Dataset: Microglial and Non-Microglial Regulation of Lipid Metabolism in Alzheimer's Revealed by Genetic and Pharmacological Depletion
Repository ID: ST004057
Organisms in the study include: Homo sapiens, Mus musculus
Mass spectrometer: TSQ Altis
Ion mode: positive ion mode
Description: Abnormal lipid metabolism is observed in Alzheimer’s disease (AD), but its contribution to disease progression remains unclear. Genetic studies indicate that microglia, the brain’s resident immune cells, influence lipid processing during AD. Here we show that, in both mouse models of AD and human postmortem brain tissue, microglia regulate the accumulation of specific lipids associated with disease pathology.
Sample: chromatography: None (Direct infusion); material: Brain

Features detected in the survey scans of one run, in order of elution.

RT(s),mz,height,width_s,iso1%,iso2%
60,612.4,2.6e5,260,-,-
60,890.8,2.5e5,246,-,-
60,985.6,2.5e5,252,-,-
60,917.0,2.4e5,248,-,-
60,911.1,2.2e5,247,-,-
60,994.0,1.8e5,245,-,-
60,953.6,2.8e5,254,-,-
60,981.7,2.5e5,257,-,-
301,939.2,2.2e5,261,-,-
301,984.9,1.8e5,253,-,-
301,829.9,1.6e5,244,-,-
303,637.8,2.5e5,248,-,-
303,974.9,2.3e5,22,-,-
303,856.9,2.0e5,245,-,-
303,601.9,2.9e5,251,-,-
303,687.1,2.6e5,8,-,-
303,877.1,2.1e5,254,-,-
304,715.9,2.0e5,250,-,-
304,925.0,1.9e5,6,-,-
304,612.0,1.8e5,7,-,-
305,748.0,2.8e5,250,-,-
305,671.1,2.6e5,10,-,-
305,628.8,1.8e5,251,-,-
306,634.9,2.4e5,260,-,-
306,654.0,2.4e5,250,-,-
306,927.9,2.0e5,6,-,-
307,605.5,2.8e5,18,-,-
307,664.2,2.8e5,30,-,-
307,902.1,1.9e5,11,-,-
307,881.0,1.9e5,7,-,-
307,981.1,1.9e5,11,-,-
307,902.9,1.9e5,14,-,-
307,990.2,1.7e5,5,-,-
307,628.4,2.5e5,249,-,-
307,785.8,2.4e5,6,-,-
307,967.7,2.2e5,11,-,-
307,866.1,1.9e5,7,-,-
307,913.1,1.9e5,7,-,-
308,855.6,2.9e5,264,-,-
308,615.4,2.6e5,14,-,-
308,730.0,2.4e5,6,-,-
308,664.7,2.4e5,265,-,-
308,883.9,2.1e5,7,-,-
309,991.3,2.2e5,254,-,-
309,965.0,2.0e5,7,-,-
309,672.0,1.6e5,8,-,-
309,868.0,1.4e5,6,-,-
310,703.1,2.6e5,5,-,-
310,661.7,2.6e5,12,-,-
310,905.6,2.2e5,11,-,-
310,886.0,2.1e5,9,-,-
311,663.1,2.7e5,254,-,-
311,896.1,2.7e5,6,-,-
311,632.2,2.6e5,264,-,-
311,927.5,2.5e5,284,-,-
311,690.9,2.5e5,8,-,-
311,873.1,2.2e5,7,-,-
311,932.9,2.2e5,19,-,-
311,691.7,2.0e5,5,-,-
311,976.1,2.0e5,266,-,-
311,744.0,1.6e5,5,-,-
311,603.8,3.0e5,14,-,-
311,728.0,2.7e5,20,-,-
311,870.7,2.7e5,6,-,-
311,975.7,2.4e5,12,-,-
311,862.9,2.3e5,10,-,-
311,621.6,2.3e5,5,-,-
311,953.3,2.3e5,34,-,-
311,699.7,2.2e5,10,-,-
311,968.5,2.1e5,17,-,-
311,879.0,2.1e5,7,-,-
311,720.0,1.9e5,10,-,-
311,945.1,1.4e5,6,-,-
312,708.1,2.5e5,8,-,-
312,885.2,1.8e5,6,-,-
313,948.9,2.4e5,7,-,-
313,662.6,2.4e5,15,-,-
313,898.0,2.3e5,4,-,-
313,924.0,2.2e5,10,-,-
313,906.9,2.0e5,8,-,-
313,909.2,1.2e5,6,-,-
314,830.8,3.0e5,19,-,-
314,928.9,3.0e5,4,-,-
314,830.0,2.8e5,9,-,-
314,973.7,2.0e5,9,-,-
314,990.2,1.8e5,10,-,-
315,889.6,3.0e5,30,-,-
315,747.2,2.9e5,7,-,-
315,668.0,2.9e5,19,-,-
315,644.8,2.5e5,22,-,-
315,938.2,2.4e5,14,-,-
315,715.6,2.6e5,6,-,-
315,899.0,2.6e5,11,-,-
315,717.1,2.5e5,6,-,-
315,983.8,2.4e5,14,-,-
315,943.4,2.2e5,9,-,-
315,916.3,2.2e5,10,-,-
315,962.1,2.0e5,18,-,-
315,861.9,2.0e5,5,-,-
316,827.8,2.8e5,10,-,-
316,916.7,2.5e5,20,-,-
316,993.7,1.5e5,10,-,-
317,647.7,2.8e5,28,-,-
317,629.1,2.7e5,11,-,-
317,701.0,2.6e5,10,-,-
317,646.7,2.3e5,24,-,-
317,981.4,2.0e5,17,-,-
317,757.1,2.0e5,3,-,-
318,728.6,2.7e5,41,-,-
318,633.9,2.5e5,10,-,-
318,924.6,2.5e5,280,-,-
318,787.0,2.4e5,4,-,-
318,977.0,2.0e5,6,-,-
318,919.9,1.6e5,6,-,-
319,955.5,3.0e5,10,-,-
319,942.5,2.4e5,22,-,-
319,615.1,2.3e5,7,-,-
319,677.1,2.1e5,4,-,-
319,917.9,2.0e5,5,-,-
319,926.9,1.3e5,14,-,-
319,635.6,2.7e5,13,-,-
319,720.7,2.6e5,15,-,-
319,698.8,2.4e5,5,-,-
319,888.0,2.3e5,27,-,-
319,655.7,2.2e5,10,-,-
319,872.1,2.1e5,11,-,-
320,622.5,2.9e5,16,-,-
320,730.1,2.4e5,12,-,-
320,630.8,2.4e5,7,-,-
320,980.1,2.2e5,14,-,-
320,982.2,2.1e5,11,-,-
320,968.7,1.8e5,10,-,-
321,685.3,2.8e5,14,-,-
321,907.1,2.0e5,5,-,-
321,970.4,2.0e5,11,-,-
321,991.2,1.9e5,5,-,-
321,877.0,1.8e5,6,-,-
321,974.1,1.5e5,5,-,-
322,903.5,2.8e5,48,-,-
322,618.0,2.7e5,18,-,-
322,678.0,2.7e5,14,-,-
322,689.7,2.4e5,10,-,-
322,977.4,2.2e5,15,-,-
322,662.9,1.9e5,5,-,-
322,979.1,1.8e5,18,-,-
322,959.2,1.7e5,10,-,-
323,964.4,2.9e5,32,-,-
323,731.0,2.7e5,11,-,-
323,643.8,2.6e5,5,-,-
323,729.1,2.5e5,18,-,-
323,934.8,2.3e5,6,-,-
323,895.7,2.1e5,10,-,-
323,943.1,2.0e5,20,-,-
323,802.9,2.2e5,8,-,-
323,890.0,1.9e5,7,-,-
323,873.1,1.9e5,6,-,-
324,762.1,2.8e5,7,-,-
324,630.4,2.5e5,34,-,-
324,744.0,2.4e5,13,-,-
324,967.8,2.4e5,10,-,-
324,671.9,2.3e5,10,-,-
324,921.9,2.2e5,6,-,-
324,971.1,1.9e5,21,-,-
325,727.7,2.9e5,13,-,-
325,612.8,2.7e5,11,-,-
325,608.2,2.5e5,22,-,-
325,917.5,2.5e5,347,-,-
325,972.0,2.1e5,7,93,-
325,720.1,2.1e5,6,-,-
325,935.3,2.0e5,30,-,-
325,985.3,1.9e5,9,-,-
326,937.5,2.6e5,5,-,-
326,785.0,2.6e5,10,-,-
326,858.0,2.5e5,12,-,-
326,687.2,2.3e5,10,-,-
326,865.9,1.8e5,8,-,-
326,891.0,1.5e5,8,-,-
327,632.8,2.7e5,7,-,-
327,880.3,2.6e5,18,-,-
327,662.6,2.5e5,5,-,-
327,983.6,2.5e5,43,-,-
327,914.1,2.5e5,7,-,-
327,878.1,1.9e5,5,-,-
327,981.8,1.8e5,18,-,-
327,717.0,2.6e5,14,-,-
327,745.7,2.4e5,7,-,-
327,991.6,2.1e5,13,-,-
328,686.7,2.8e5,49,-,-
328,826.0,2.6e5,10,-,-
328,945.0,2.6e5,10,-,-
328,897.9,2.0e5,6,-,-
328,975.4,2.0e5,12,-,-
328,885.2,1.9e5,6,-,-
328,603.9,1.9e5,6,-,-
329,938.7,2.5e5,22,-,-
329,759.0,2.3e5,3,-,-
329,968.3,2.2e5,10,-,-
329,678.1,1.6e5,3,-,-
329,949.8,1.4e5,7,-,-
330,924.2,3.0e5,22,-,-
330,928.0,2.1e5,11,-,-
330,965.5,2.0e5,35,-,-
330,973.0,2.0e5,17,-,-
331,903.9,2.7e5,18,-,-
331,951.1,2.3e5,8,-,-
331,656.5,2.9e5,13,-,-
331,910.6,2.7e5,48,-,-
331,647.3,2.6e5,27,-,-
331,969.6,2.6e5,21,-,-
331,633.3,2.6e5,23,-,-
331,648.1,2.4e5,15,-,-
332,688.9,2.8e5,13,-,-
332,801.0,2.7e5,6,-,-
332,645.8,2.5e5,10,-,-
332,629.8,2.4e5,7,-,-
332,704.0,2.3e5,8,68,-
332,982.7,2.2e5,18,-,-
332,959.1,1.7e5,9,-,-
333,896.0,3.0e5,5,86,-
333,623.0,2.8e5,26,-,-
333,926.5,2.4e5,40,-,-
333,870.2,2.4e5,7,-,-
333,649.9,2.3e5,34,-,-
333,991.8,2.2e5,5,-,-
334,936.4,2.8e5,31,-,-
334,667.4,2.7e5,34,-,-
334,925.9,2.6e5,7,-,-
334,628.4,2.5e5,40,-,-
334,664.6,2.2e5,7,-,-
334,893.9,2.2e5,14,-,-
334,634.0,2.1e5,7,-,-
334,705.9,2.0e5,5,-,-
334,915.9,2.0e5,9,-,-
334,989.7,2.0e5,22,-,-
334,908.0,2.0e5,5,-,-
334,677.2,1.7e5,4,-,-
335,879.8,2.8e5,18,-,-
335,620.7,2.7e5,14,-,-
335,688.0,2.6e5,8,-,-
335,874.9,2.4e5,14,-,-
335,609.9,2.4e5,6,-,-
335,917.1,2.1e5,21,-,-
335,605.9,2.9e5,13,-,-
335,611.3,2.8e5,10,-,-
335,622.3,2.7e5,12,-,-
335,656.1,2.7e5,31,-,-
335,949.4,2.4e5,22,-,-
335,992.1,1.8e5,6,-,-
335,964.8,1.7e5,29,-,-
335,900.9,1.5e5,7,-,-
336,685.6,2.9e5,33,-,-
336,803.9,2.6e5,6,-,-
336,626.4,2.6e5,20,-,-
336,902.1,2.4e5,10,-,-
336,691.0,2.4e5,6,-,-
336,640.0,2.3e5,10,-,-
336,972.5,2.3e5,18,-,-
336,990.1,1.3e5,11,-,-
337,970.0,2.3e5,17,-,-
337,918.2,2.2e5,13,-,-
337,937.3,2.2e5,9,-,-
337,969.1,1.8e5,4,-,-
338,624.7,3.0e5,48,-,-
338,745.0,2.9e5,10,-,-
338,853.0,2.8e5,8,-,-
338,933.9,2.7e5,5,-,-
338,942.4,2.5e5,57,-,-
338,744.1,2.5e5,6,-,-
338,750.1,2.5e5,7,-,-
338,614.8,2.4e5,38,-,-
338,957.8,2.3e5,39,-,-
339,905.4,3.0e5,23,-,-
339,954.4,2.7e5,52,-,-
339,888.8,2.7e5,4,-,-
339,826.8,2.6e5,10,-,-
339,959.6,2.6e5,38,-,-
339,932.0,2.6e5,14,-,-
339,978.5,2.4e5,48,-,-
339,612.4,2.4e5,21,-,-
339,924.5,2.3e5,23,-,-
339,949.0,2.0e5,5,-,-
339,673.8,2.7e5,25,-,-
339,678.7,2.7e5,10,-,-
339,659.0,2.6e5,18,-,-
339,676.0,2.4e5,14,-,-
340,872.0,2.6e5,9,-,-
340,873.8,2.3e5,17,-,-
340,703.0,2.1e5,14,-,-
341,870.9,2.7e5,18,-,-
341,663.9,2.5e5,12,-,-
341,616.0,2.4e5,5,-,-
341,905.1,2.3e5,6,-,-
341,608.6,2.1e5,5,-,-
342,939.0,2.7e5,10,40,-
342,691.7,2.5e5,11,-,-
342,703.9,2.3e5,11,-,-
342,955.6,2.2e5,45,-,-
342,756.9,2.2e5,6,-,-
342,997.3,2.1e5,12,-,-
342,915.0,2.1e5,20,-,-
343,632.4,2.7e5,10,-,-
343,705.9,2.4e5,6,-,-
343,627.7,1.9e5,9,-,-
343,994.2,1.8e5,13,-,-
343,959.2,1.7e5,14,-,-
343,970.9,1.4e5,6,-,-
343,828.0,2.7e5,9,-,-
343,602.1,2.7e5,7,-,-
343,733.1,2.5e5,20,-,-
343,963.9,2.2e5,6,-,-
343,644.1,2.2e5,31,-,-
343,935.8,1.9e5,5,-,-
344,746.8,2.9e5,7,-,-
344,687.1,2.9e5,19,-,-
344,953.7,2.4e5,25,-,-
344,928.8,2.3e5,21,-,-
344,934.2,2.3e5,6,-,-
344,983.9,2.0e5,16,-,-
344,885.2,1.8e5,14,-,-
344,989.1,1.8e5,6,-,-
345,615.3,2.9e5,57,-,-
345,652.6,2.8e5,6,-,-
345,643.2,2.4e5,26,-,-
345,922.6,2.3e5,11,-,-
345,730.2,2.2e5,5,-,-
345,984.6,2.2e5,7,-,-
346,921.1,2.2e5,30,-,-
346,978.0,1.9e5,4,-,-
346,924.9,1.8e5,15,-,-
346,630.1,1.8e5,14,-,-
346,931.3,1.8e5,6,-,-
347,698.6,2.8e5,8,-,-
347,654.7,2.7e5,18,56,-
347,728.2,2.3e5,14,-,-
347,763.0,2.2e5,6,-,-
347,621.9,2.2e5,6,-,-
347,649.6,2.1e5,6,-,-
347,974.2,1.9e5,21,-,-
347,966.9,1.3e5,9,-,-
347,912.6,2.9e5,63,-,-
347,719.6,2.4e5,18,-,-
347,905.7,2.3e5,15,-,-
347,717.2,2.3e5,10,-,-
347,621.2,2.2e5,10,-,-
348,750.8,3.0e5,10,-,-
348,620.3,2.9e5,13,-,-
348,892.8,2.9e5,10,-,-
348,674.9,2.7e5,20,-,-
348,864.1,2.3e5,9,-,-
348,677.1,2.2e5,10,-,-
348,865.1,2.1e5,5,-,-
348,940.0,2.0e5,6,-,-
348,630.9,1.9e5,10,-,-
348,973.1,1.5e5,6,-,-
350,699.0,2.9e5,10,-,-
350,962.6,2.8e5,321,-,-
350,662.8,2.7e5,29,-,-
350,649.9,2.7e5,6,-,-
350,928.7,2.6e5,15,-,-
350,601.7,2.4e5,8,-,-
350,959.7,2.1e5,20,71,-
350,874.0,2.1e5,11,-,-
350,906.0,2.0e5,12,-,-
350,661.9,2.0e5,4,-,-
351,979.5,2.9e5,10,-,-
351,876.4,2.7e5,7,-,-
351,991.4,2.2e5,32,-,-
351,992.0,1.9e5,18,-,-
352,620.5,3.0e5,40,-,-
352,642.6,2.9e5,77,-,-
352,877.0,2.8e5,8,-,-
352,613.7,2.8e5,16,-,-
352,756.8,2.7e5,3,-,-
352,714.4,2.6e5,37,-,-
352,658.0,2.5e5,32,-,-
352,648.0,2.5e5,10,-,-
352,826.0,1.9e5,14,-,-
352,990.1,1.8e5,6,-,-
352,963.9,1.6e5,6,-,-
352,688.4,3.0e5,13,-,-
352,677.5,2.9e5,26,-,-
352,951.6,2.5e5,47,-,-
352,640.0,2.4e5,7,-,-
352,907.2,2.3e5,11,-,-
352,993.0,2.1e5,10,-,-
352,926.7,2.1e5,17,-,-
352,941.9,2.1e5,13,-,-
352,985.1,1.8e5,7,-,-
353,730.2,2.9e5,10,-,-
353,647.0,2.8e5,18,-,-
353,993.4,2.7e5,21,-,-
353,880.2,2.4e5,10,-,-
353,626.5,2.4e5,25,-,-
353,969.7,1.9e5,10,-,-
353,970.9,1.9e5,15,-,-
353,968.2,1.8e5,10,-,-
354,646.5,2.7e5,53,-,-
354,634.5,2.6e5,49,-,-
354,990.5,2.5e5,23,-,-
354,611.2,2.5e5,22,-,-
